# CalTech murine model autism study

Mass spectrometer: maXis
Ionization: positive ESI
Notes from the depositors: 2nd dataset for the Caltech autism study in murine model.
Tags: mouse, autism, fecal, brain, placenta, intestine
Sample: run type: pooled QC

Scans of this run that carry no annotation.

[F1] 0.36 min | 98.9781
98.9777 -- 100
99.0214 -- 5

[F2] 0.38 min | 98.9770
98.0605 -- 7
98.9770 -- 100

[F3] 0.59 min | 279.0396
98.9739 -- 12
116.9886 -- 27
153.0106 -- 13
158.9990 -- 55
174.9597 -- 12
177.0073 -- 80
178.0443 -- 12
182.1676 -- 12
188.9827 -- 12
195.0177 -- 100
219.0215 -- 15
237.0284 -- 46
254.9443 -- 14
255.0419 -- 15

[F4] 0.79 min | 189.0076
98.9748 -- 77
107.0491 -- 30
116.9889 -- 40
118.9929 -- 40
128.9889 -- 52
132.9570 -- 28
134.9961 -- 100
144.0015 -- 28
144.9597 -- 43
161.0141 -- 82
172.0967 -- 29
183.0203 -- 54
184.0237 -- 33
189.0094 -- 92

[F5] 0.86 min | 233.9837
116.9879 -- 18
132.9580 -- 76
142.9534 -- 19
150.9361 -- 14
150.9726 -- 32
156.9590 -- 24
174.9697 -- 17
175.1219 -- 15
191.0411 -- 25
191.9718 -- 42
192.9547 -- 18
192.9816 -- 100
207.0189 -- 20
210.9746 -- 16

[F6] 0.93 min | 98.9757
98.9771 -- 100

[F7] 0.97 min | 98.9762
98.9761 -- 100

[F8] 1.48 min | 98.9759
98.0584 -- 3
98.9760 -- 100

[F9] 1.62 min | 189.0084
98.9775 -- 100
100.9916 -- 10
116.9870 -- 33
131.0051 -- 23
135.0016 -- 10
143.0038 -- 32
146.9915 -- 14
161.0228 -- 12
162.9618 -- 13
166.0271 -- 11
173.0907 -- 13
179.0213 -- 14
179.0370 -- 10
180.9791 -- 12

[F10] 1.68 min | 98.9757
98.0992 -- 3
98.9758 -- 100

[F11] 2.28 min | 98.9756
98.9757 -- 100

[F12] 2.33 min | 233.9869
98.9612 -- 15
114.9489 -- 14
130.9680 -- 20
131.9784 -- 16
132.9582 -- 100
142.9553 -- 19
150.9715 -- 21
161.0200 -- 21
165.0080 -- 13
177.0116 -- 16
189.0012 -- 19
192.9799 -- 70
207.0245 -- 52
209.9824 -- 14
